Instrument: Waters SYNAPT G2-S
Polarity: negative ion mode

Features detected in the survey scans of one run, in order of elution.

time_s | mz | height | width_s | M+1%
256 | 405.173 | 7.3e2 | 9 | -
256 | 337.015 | 7.2e2 | 8 | -
256 | 236.083 | 6.1e2 | 6 | -
256 | 397.149 | 4.5e2 | 8 | -
257 | 251.129 | 1.6e3 | 4 | -
257 | 481.134 | 8.0e2 | 7 | -
257 | 577.115 | 6.7e2 | 37 | -
257 | 404.195 | 4.8e2 | 10 | -
258 | 389.144 | 5.0e3 | 5 | 21
258 | 371.169 | 1.9e3 | 4 | 26
258 | 399.128 | 1.8e3 | 9 | -
258 | 243.124 | 1.4e3 | 4 | -
258 | 278.103 | 9.0e2 | 5 | -
258 | 577.118 | 6.1e2 | 10 | -
258 | 429.173 | 6.0e2 | 10 | -
258 | 391.196 | 5.4e2 | 5 | -
259 | 194.082 | 5.7e3 | 4 | 13
259 | 522.197 | 2.5e3 | 9 | 32
259 | 428.191 | 1.5e3 | 5 | -
259 | 184.098 | 1.3e3 | 7 | 23
259 | 359.169 | 1.2e3 | 7 | -
259 | 556.109 | 1.1e3 | 10 | 23
259 | 324.038 | 5.9e2 | 4 | -
259 | 232.877 | 5.5e2 | 10 | -
259 | 381.155 | 4.9e2 | 7 | -
260 | 903.285 | 4.7e3 | 5 | 46
260 | 171.103 | 4.5e3 | 5 | -
260 | 851.106 | 3.5e3 | 4 | 44
260 | 311.055 | 3.2e3 | 4 | 22
260 | 535.237 | 2.2e3 | 5 | 25
260 | 1035.198 | 2.1e3 | 4 | -
260 | 403.195 | 1.8e3 | 5 | -
260 | 268.155 | 1.6e3 | 4 | -
260 | 373.149 | 1.1e3 | 7 | -
260 | 593.054 | 1.0e3 | 5 | 30
260 | 637.042 | 8.0e2 | 4 | -
260 | 399.164 | 7.3e2 | 4 | -
260 | 254.102 | 6.2e2 | 4 | -
260 | 358.131 | 5.6e2 | 19 | -
260 | 289.164 | 4.3e2 | 12 | -
